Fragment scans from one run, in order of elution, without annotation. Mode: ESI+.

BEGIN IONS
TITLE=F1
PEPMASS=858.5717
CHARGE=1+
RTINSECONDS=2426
110.0212 5
120.9659 19
184.0735 7
207.9977 100
651.5339 15
673.5152 38
771.4849 5
END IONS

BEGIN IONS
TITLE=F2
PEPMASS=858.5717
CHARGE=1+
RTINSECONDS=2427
207.9358 14
651.5267 22
673.5374 100
674.3632 5
760.5757 12
771.4761 52
END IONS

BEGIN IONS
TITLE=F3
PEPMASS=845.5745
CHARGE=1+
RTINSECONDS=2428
217.1085 10
219.1586 39
346.1755 24
455.3382 11
460.3159 7
461.3732 5
482.9006 8
492.3261 6
505.5396 6
506.2533 11
511.3079 6
526.2917 7
564.4323 100
572.7487 6
576.2170 33
579.0245 6
632.2931 77
660.6694 32
688.1704 10
694.9520 6
704.5239 33
707.3044 5
722.5356 11
725.8386 8
730.6272 6
747.4568 26
782.5769 22
786.5273 61
787.2847 8
797.9589 9
802.4194 47
803.5331 18
805.6716 8
814.5828 6
827.4055 21
828.5439 9
END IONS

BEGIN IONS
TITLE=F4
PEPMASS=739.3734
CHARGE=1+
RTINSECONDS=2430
184.1136 9
185.2056 12
186.0196 7
239.1968 8
246.2034 9
313.7910 14
348.8805 8
401.3191 10
427.3457 14
437.4052 12
455.3667 10
459.3483 19
470.0776 8
478.2279 9
521.5408 18
547.3901 11
549.5001 18
561.4819 8
597.6628 41
598.4987 18
615.3330 8
615.9762 8
618.7119 49
640.7286 7
641.6205 100
644.4904 7
654.0288 11
659.8959 13
691.8108 11
693.2175 24
696.6335 14
709.6281 12
717.5066 19
720.6628 35
721.5544 20
730.3160 27
END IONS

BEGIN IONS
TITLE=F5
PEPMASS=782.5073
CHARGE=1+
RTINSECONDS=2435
184.0730 16
203.1427 3
219.1739 100
260.1639 45
303.1696 18
346.1754 14
END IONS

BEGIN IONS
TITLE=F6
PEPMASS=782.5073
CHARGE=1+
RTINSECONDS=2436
184.0716 4
219.1532 7
260.1274 39
303.1567 9
346.1935 40
563.5319 5
564.3491 100
641.4967 7
723.5386 9
764.6405 5
END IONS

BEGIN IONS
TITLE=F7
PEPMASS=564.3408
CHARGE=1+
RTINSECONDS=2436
219.1740 100
260.1641 32
346.1755 28
END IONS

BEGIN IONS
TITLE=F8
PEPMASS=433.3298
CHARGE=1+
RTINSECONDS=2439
85.0718 28
99.1111 13
127.0546 58
141.0631 73
148.9603 5
275.0324 88
289.0931 100
293.1300 20
307.1895 26
320.8400 14
322.9146 9
416.3167 3
END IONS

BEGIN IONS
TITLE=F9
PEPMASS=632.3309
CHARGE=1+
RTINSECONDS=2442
132.0613 4
163.0883 38
200.0388 3
209.2020 6
266.2385 7
278.1590 5
290.2639 6
317.0617 4
346.6909 3
347.4245 5
392.3774 5
447.2966 26
486.2188 10
499.7184 10
516.4303 6
520.2545 19
528.0988 6
542.6087 9
545.0553 4
546.9836 23
557.6183 3
562.3224 3
574.4145 3
576.3159 100
580.4999 4
588.9105 4
613.6411 10
614.4673 14
615.4351 6
623.3033 8
END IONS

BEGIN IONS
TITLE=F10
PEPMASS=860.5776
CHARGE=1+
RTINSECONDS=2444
208.0967 14
510.3833 3
511.2853 5
521.3715 4
652.7986 3
653.6306 18
673.6946 6
674.5488 8
675.5830 100
676.4546 9
693.6769 5
703.7141 4
719.5405 10
720.6863 4
762.6635 21
772.6281 10
773.5500 63
775.8225 5
797.6178 5
800.3683 4
816.6868 6
817.5776 7
824.6813 8
842.5825 20
843.7477 3
END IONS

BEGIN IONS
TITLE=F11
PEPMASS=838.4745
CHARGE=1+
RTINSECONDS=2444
93.1227 5
95.0853 6
121.8755 5
171.0631 5
184.0731 43
191.1987 4
207.9970 14
242.0303 4
258.1269 4
277.0350 4
320.2785 4
359.6872 4
430.0746 5
505.0986 5
509.2050 13
510.2039 12
602.2855 6
653.5453 12
796.8274 5
838.4744 100
END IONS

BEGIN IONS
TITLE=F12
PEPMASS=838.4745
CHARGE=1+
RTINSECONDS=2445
341.1611 5
398.1927 8
402.1655 4
534.3541 6
576.1333 4
601.6752 8
602.2986 28
617.3106 5
618.4042 7
620.4452 24
631.5861 5
632.6511 3
651.5670 9
652.6176 9
653.5738 100
654.2673 3
679.6261 4
697.5577 17
740.6639 9
751.6031 7
782.5460 16
791.6324 4
819.5804 3
820.5762 18
END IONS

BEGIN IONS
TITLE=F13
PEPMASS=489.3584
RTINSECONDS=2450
206.0247 4
208.0577 7
350.3441 32
388.3136 7
406.3003 23
471.3750 59
472.3645 100
473.3507 15
END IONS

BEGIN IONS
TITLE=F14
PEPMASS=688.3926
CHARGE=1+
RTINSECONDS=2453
265.2740 27
283.1305 29
348.2119 54
349.3557 93
359.1867 31
406.3206 27
420.3100 25
421.0437 28
429.1994 26
431.0692 92
432.2852 19
433.0643 24
449.1369 28
490.4935 31
493.4236 23
503.3400 32
543.3915 61
547.5189 41
551.3889 25
556.5641 37
586.4434 36
600.9226 37
608.5154 55
617.5805 46
618.2052 23
625.2877 64
628.2831 20
630.0329 65
643.3430 25
643.9569 30
656.7139 24
660.5552 28
669.9769 79
670.6038 19
671.6629 100
674.1535 26
END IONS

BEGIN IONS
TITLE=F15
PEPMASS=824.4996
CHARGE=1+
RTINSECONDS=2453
164.0065 7
184.0730 94
185.0772 5
219.1742 10
220.1776 6
325.1485 3
326.1550 4
368.1568 14
369.1606 17
370.1647 8
386.1684 7
387.1699 8
388.1709 4
586.3256 4
587.3282 18
588.3296 23
605.3377 5
606.3397 9
767.4395 5
768.4443 7
824.5067 100
END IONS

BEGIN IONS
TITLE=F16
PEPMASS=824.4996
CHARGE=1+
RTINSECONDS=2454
184.0610 19
325.2417 8
326.2223 3
368.2110 23
369.1406 24
370.1978 13
371.0537 3
382.2462 10
383.1723 5
384.1341 4
386.1581 14
387.1838 17
388.2181 6
392.2841 4
433.3207 4
482.3361 5
550.3030 3
586.5071 20
587.3564 74
588.3053 100
590.3531 10
603.4331 4
604.3895 5
605.3219 35
606.3393 54
641.5747 4
683.5426 3
765.4840 22
767.5708 17
768.4567 56
781.6288 4
788.5872 4
806.5436 55
807.5461 4
END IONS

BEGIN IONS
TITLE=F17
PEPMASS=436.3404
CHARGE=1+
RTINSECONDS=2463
98.9841 100
100.0326 4
115.9302 5
147.8488 4
149.0227 17
154.1223 11
155.1258 7
155.8980 9
171.1487 13
172.1693 27
182.9285 4
188.0120 4
210.9498 19
212.9473 13
251.0466 9
304.2971 4
331.3313 5
335.6883 5
END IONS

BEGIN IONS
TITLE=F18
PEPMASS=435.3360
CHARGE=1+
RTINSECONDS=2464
98.9842 100
149.0232 3
154.1224 23
171.1490 21
208.9530 5
210.9500 18
212.9463 6
END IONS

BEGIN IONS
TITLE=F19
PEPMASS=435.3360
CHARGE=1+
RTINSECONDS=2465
127.0602 14
141.1005 10
142.1549 11
143.1359 3
149.0663 5
171.1006 8
210.8797 13
275.2292 6
276.1720 19
277.1539 21
289.1848 13
290.1667 14
291.1538 25
294.1489 6
295.2448 7
308.2008 3
309.1706 4
320.9162 27
322.9219 100
323.9482 7
324.8767 28
417.3664 23
418.3483 11
END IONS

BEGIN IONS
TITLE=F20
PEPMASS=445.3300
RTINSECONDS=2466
149.0231 13
154.0415 7
170.0961 8
206.0727 19
220.0884 2
240.2671 3
306.3148 5
341.0171 2
359.0253 2
362.2600 30
428.3073 39
445.3346 100
END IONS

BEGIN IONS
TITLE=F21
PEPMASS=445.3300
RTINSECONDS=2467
139.1304 12
141.1175 4
149.1180 3
170.0579 7
206.0201 19
220.0209 3
242.2777 4
287.1005 6
289.2134 11
305.1268 4
307.2233 20
362.2297 36
363.2010 10
371.1517 3
427.4066 10
428.3150 100
429.2899 19
END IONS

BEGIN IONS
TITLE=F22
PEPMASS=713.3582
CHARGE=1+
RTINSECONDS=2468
222.2584 14
293.0965 21
311.2811 36
335.1927 16
345.3819 20
365.2714 23
373.1130 17
425.3420 17
431.3017 30
453.0913 29
457.3826 13
471.7919 24
508.4330 20
546.4179 22
551.3131 16
558.3370 26
571.1234 24
573.6226 19
577.6727 21
589.6568 18
592.4665 21
614.4572 33
615.3334 37
626.4620 21
627.8507 20
633.6301 16
650.2941 100
651.1915 26
657.4399 20
668.7358 32
686.5933 16
689.2133 20
694.4807 26
695.3693 39
696.5328 22
704.5908 19
END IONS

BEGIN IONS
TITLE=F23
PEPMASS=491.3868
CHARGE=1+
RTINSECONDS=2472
142.0234 4
170.0962 3
181.0592 12
184.1121 5
193.0590 5
208.0699 25
210.0856 18
222.0854 7
350.3415 50
351.3450 6
352.3485 6
390.2734 15
407.2896 9
408.2842 100
446.3370 4
472.3542 4
473.3469 60
474.3317 73
END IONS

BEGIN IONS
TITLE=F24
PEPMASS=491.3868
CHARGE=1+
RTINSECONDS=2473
208.0838 4
210.0306 6
350.3279 31
351.3935 3
352.3884 3
390.1994 9
408.2847 26
446.2804 16
472.3730 6
473.3627 87
474.3637 100
END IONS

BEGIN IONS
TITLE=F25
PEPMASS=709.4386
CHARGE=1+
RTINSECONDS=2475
159.1340 11
228.1293 16
263.1733 12
318.2866 12
341.2662 17
407.2866 12
423.3627 10
441.1112 18
451.4513 34
453.2516 34
470.2489 32
527.8427 12
528.7606 40
529.6793 15
561.3768 15
574.4313 19
589.5896 100
590.6183 31
599.4711 11
609.6841 11
611.5044 83
615.2634 15
622.0187 18
624.2721 33
627.9551 23
633.4407 29
650.1328 25
651.6387 41
653.2812 20
663.4917 19
664.7688 25
666.3038 17
673.4326 33
690.6240 74
691.5588 82
692.3136 51
END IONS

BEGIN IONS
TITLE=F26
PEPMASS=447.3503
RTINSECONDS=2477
85.0851 10
141.1325 27
155.9967 4
170.1131 11
195.2281 4
208.0504 17
211.2638 11
244.2812 3
289.1831 31
293.2918 7
305.8487 4
307.0866 37
307.6949 3
364.3086 21
389.3746 3
411.3069 4
429.2808 31
430.2727 100
431.3243 23
END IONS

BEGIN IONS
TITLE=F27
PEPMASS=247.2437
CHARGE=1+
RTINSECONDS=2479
95.1314 11
109.1173 15
121.0635 35
124.1152 6
135.0915 72
137.1109 14
149.0331 100
151.1682 34
153.1031 3
160.9764 5
163.1144 61
165.1540 47
177.1225 56
179.1285 8
187.0655 7
191.1509 52
205.1476 24
219.1127 6
229.1339 15
END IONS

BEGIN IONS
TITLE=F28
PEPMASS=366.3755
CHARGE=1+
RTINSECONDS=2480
284.2366 100
285.3346 3
308.1837 4
331.4039 5
348.2695 19
349.3201 13
END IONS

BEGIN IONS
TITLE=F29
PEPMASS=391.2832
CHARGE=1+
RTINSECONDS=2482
113.0970 35
149.0710 96
167.0177 9
238.9938 3
261.0983 23
279.1140 100
305.9222 7
333.3556 3
345.2797 4
355.9084 3
372.2136 4
373.3697 31
374.2878 3
END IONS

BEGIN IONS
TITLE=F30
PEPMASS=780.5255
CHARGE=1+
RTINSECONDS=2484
184.0329 11
313.2968 5
389.2268 4
422.3778 4
480.2971 4
562.3861 4
590.3877 7
592.3369 4
604.8324 4
621.3754 6
639.5237 100
640.1428 4
652.2860 5
661.0380 4
662.1913 4
682.4447 11
719.7239 10
720.4690 5
721.5148 35
722.5504 5
723.3972 3
724.6219 4
737.4801 22
762.5337 27
END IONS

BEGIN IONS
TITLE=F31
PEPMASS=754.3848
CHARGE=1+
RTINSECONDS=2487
269.1602 5
351.2670 4
362.3298 5
365.4153 8
370.3595 9
393.3488 13
472.9076 9
486.3376 6
498.3809 5
509.2267 5
536.3702 7
571.5421 6
583.3087 9
613.5983 5
621.3932 6
629.5380 5
633.8542 30
643.2852 6
650.8765 5
655.6577 100
656.6519 35
661.6108 15
667.4047 9
669.1295 5
690.7491 8
691.9692 5
694.6621 9
695.5144 15
698.3889 8
710.2395 19
715.6564 7
717.8893 11
735.6271 16
736.4395 8
737.4302 12
744.8055 13
END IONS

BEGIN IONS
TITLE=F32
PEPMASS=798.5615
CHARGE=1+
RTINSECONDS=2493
183.9971 33
185.0658 5
505.2402 5
615.7681 4
657.5009 6
738.7965 3
739.4603 8
755.6497 14
780.5239 100
END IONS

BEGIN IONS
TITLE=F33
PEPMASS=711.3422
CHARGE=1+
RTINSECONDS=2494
243.1634 5
297.0136 5
311.2552 9
325.3408 5
337.3428 6
428.1430 4
449.3189 4
470.1932 7
494.8334 4
529.6057 5
540.9224 4
559.2147 5
575.4073 6
576.0399 5
580.9003 7
585.7526 10
590.6293 5
591.7693 8
605.5291 6
612.7069 12
613.7325 32
623.4552 6
626.3270 18
628.3793 15
629.0180 7
629.7917 5
648.7367 8
649.8423 4
664.0129 14
667.4607 12
675.6642 7
681.0331 7
692.6656 29
694.3000 100
695.0140 7
708.3638 6
END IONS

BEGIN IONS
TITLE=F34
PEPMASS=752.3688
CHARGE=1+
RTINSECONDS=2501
184.0606 26
310.3488 9
312.0369 6
390.3252 11
392.3295 18
469.2029 6
486.1920 9
522.1418 6
560.9158 6
565.3616 8
592.6157 8
594.4778 6
609.5471 7
610.6837 35
611.6139 37
613.6613 6
631.7311 27
635.3812 9
638.4745 10
647.9940 7
653.5789 100
654.5842 59
676.5212 6
692.2755 12
693.6332 19
694.3121 7
696.5205 11
706.7340 8
708.4453 7
715.7698 10
722.6705 12
733.6692 53
734.6799 15
735.4624 6
742.9781 10
743.7438 12
END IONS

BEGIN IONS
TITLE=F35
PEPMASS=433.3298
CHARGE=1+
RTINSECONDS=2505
85.0896 20
127.0716 43
141.0614 55
148.9450 13
210.9349 5
275.0880 100
289.0985 76
293.2086 13
307.1271 16
320.9532 28
322.9194 20
END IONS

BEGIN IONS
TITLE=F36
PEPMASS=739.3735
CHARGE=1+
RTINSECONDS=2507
185.0370 17
261.2517 13
375.2251 33
388.6907 18
439.4525 21
453.3747 12
481.4480 18
486.2291 13
499.3695 35
506.2635 12
522.1492 12
553.2394 26
555.3267 17
586.3626 12
597.6474 34
599.5231 16
608.6628 21
615.6219 42
619.6174 15
629.1781 29
632.6882 18
640.4442 36
641.6259 27
651.6160 25
656.5845 16
662.6001 14
679.3623 16
680.5294 20
682.7056 12
694.2816 82
701.0477 17
717.6221 20
720.5459 73
721.5377 100
729.5110 18
730.1421 26
END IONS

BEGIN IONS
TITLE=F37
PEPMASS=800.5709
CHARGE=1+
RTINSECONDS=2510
183.9836 34
335.9167 4
498.4427 6
529.0494 4
582.4689 4
617.5651 12
641.6249 5
642.5052 4
657.4681 4
659.4769 8
677.7083 5
702.7433 4
718.2343 3
728.4796 4
740.7937 5
741.5833 18
756.4510 3
757.5024 40
758.4464 5
782.5270 100
783.7177 3
791.1271 4
800.5669 16
END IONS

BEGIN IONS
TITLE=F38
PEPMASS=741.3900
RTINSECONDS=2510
106.1266 24
184.0730 100
207.1640 27
223.7678 32
250.0896 25
328.8925 26
338.3781 28
351.0302 28
365.9027 37
585.8342 30
END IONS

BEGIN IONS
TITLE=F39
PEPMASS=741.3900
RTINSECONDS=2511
254.0881 27
277.2138 18
361.2961 32
425.1014 23
437.3604 100
457.3037 19
459.3361 39
473.5209 20
485.2579 32
511.5802 26
529.2102 21
561.8693 25
598.3929 23
599.5037 50
605.4227 28
620.6923 49
621.6425 39
631.2593 91
638.4572 30
640.4723 21
642.6691 34
643.5845 24
656.0306 37
659.3456 27
663.5363 29
678.2407 84
681.3737 56
683.5691 28
685.2083 33
686.1025 22
695.6379 34
696.5706 43
697.7278 94
721.1285 18
722.5787 37
724.0084 49
END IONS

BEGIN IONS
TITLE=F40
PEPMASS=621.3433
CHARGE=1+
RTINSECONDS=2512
149.0361 1
161.0957 2
173.0358 1
223.0519 1
225.0672 13
227.2005 1
229.0983 9
239.0827 12
271.2052 2
279.1140 1
281.1296 3
285.1608 2
295.1449 2
335.1767 1
337.1923 8
351.2075 1
415.1791 24
433.1531 3
453.1211 1
509.1848 2
565.2855 2
621.3482 100
END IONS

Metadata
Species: Mus musculus
MS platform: LTQ Orbitrap Velos
This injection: strain: C57BL/6J; method: LC-MS/MS lipidomics, positive mode, C18 150 mm; treatment: West Nile virus E218A mutant; time: 6 days; extract: MPLEx chloroform/methanol, lipid phase; material: brain cortex
Dataset: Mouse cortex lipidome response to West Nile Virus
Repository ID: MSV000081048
